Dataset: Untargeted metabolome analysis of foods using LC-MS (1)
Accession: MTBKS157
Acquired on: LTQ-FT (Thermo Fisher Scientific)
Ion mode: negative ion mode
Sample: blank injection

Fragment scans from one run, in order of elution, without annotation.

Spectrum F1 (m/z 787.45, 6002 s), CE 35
440.97,4
454.20,15
455.24,18
456.22,100
457.22,35
467.49,3
748.55,10
749.70,7
750.54,11

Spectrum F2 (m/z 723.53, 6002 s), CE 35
224.93,19
253.15,33
261.60,11
281.40,26
297.38,100
299.44,30
315.16,12
339.48,11
359.06,14
387.30,35
401.59,21
466.46,30
655.52,29
661.07,38
676.89,29
689.57,12
694.88,13
704.64,45
705.42,30
706.22,47
707.43,12
723.24,40

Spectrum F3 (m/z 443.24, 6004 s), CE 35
179.07,6
218.98,5
255.45,4
261.49,4
277.37,4
293.04,4
335.38,6
337.24,10
353.29,35
355.41,6
381.38,8
385.45,5
387.37,100
388.64,24
389.50,20
390.59,6
398.31,5
399.33,10
405.77,5
407.19,25
424.33,14
425.35,33

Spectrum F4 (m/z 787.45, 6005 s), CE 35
441.28,5
454.26,8
456.13,100
457.28,33
749.45,5
750.61,16
751.54,7

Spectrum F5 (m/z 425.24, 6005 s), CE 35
241.04,7
267.25,5
283.44,6
299.39,9
311.34,5
312.21,5
327.45,19
335.44,12
351.31,6
353.31,32
363.37,42
367.03,9
371.36,12
378.58,12
381.16,49
382.53,24
383.95,10
390.36,7
392.18,5
406.27,13
407.42,100
424.96,6

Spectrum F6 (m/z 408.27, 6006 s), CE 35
389.36,100
390.36,94

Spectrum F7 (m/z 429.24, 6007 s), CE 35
179.12,9
253.31,8
263.24,10
277.37,7
281.40,10
286.94,6
323.31,14
325.38,12
327.36,18
339.35,88
341.26,100
357.35,20
361.40,8
383.30,6
385.17,11
387.57,15
393.07,25
396.31,7
398.49,7
410.43,20
411.07,91
413.90,13

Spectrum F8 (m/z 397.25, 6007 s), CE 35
196.84,3
224.84,4
227.16,4
299.24,5
311.04,8
325.27,72
336.17,4
337.20,13
339.73,8
341.26,4
343.29,100
345.12,5
351.41,96
353.32,49
355.68,6
361.16,8
369.34,8
370.49,6
375.34,4
379.12,87
382.54,4
383.36,5

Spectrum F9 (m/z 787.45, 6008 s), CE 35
454.13,12
455.41,14
456.24,100
457.23,34
733.45,5
748.62,6
749.61,6
750.70,8
751.59,9
768.86,5

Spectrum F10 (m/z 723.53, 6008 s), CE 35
253.37,33
297.34,61
307.25,17
315.02,51
387.47,98
398.23,44
451.75,24
563.58,23
597.25,23
618.22,20
637.57,32
648.88,21
655.60,34
661.11,17
668.45,30
675.51,21
677.12,66
689.11,20
692.90,26
704.91,100
705.52,52
707.45,21

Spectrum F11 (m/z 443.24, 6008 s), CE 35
183.09,11
243.41,31
277.36,17
325.64,18
335.28,35
337.31,41
353.25,59
355.25,22
381.08,19
387.31,32
388.44,100
389.50,17
390.30,58
393.23,13
399.34,18
401.36,38
407.46,12
408.74,39
426.50,13
427.44,45
439.29,12
441.44,24

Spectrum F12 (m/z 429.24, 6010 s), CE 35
143.96,13
179.01,8
263.33,7
321.35,6
325.29,13
327.26,5
337.33,5
339.31,100
341.35,56
343.17,11
344.96,6
349.36,4
357.31,6
367.49,4
383.15,12
385.43,5
387.49,4
391.81,7
393.41,4
410.62,14
411.44,64
413.12,13
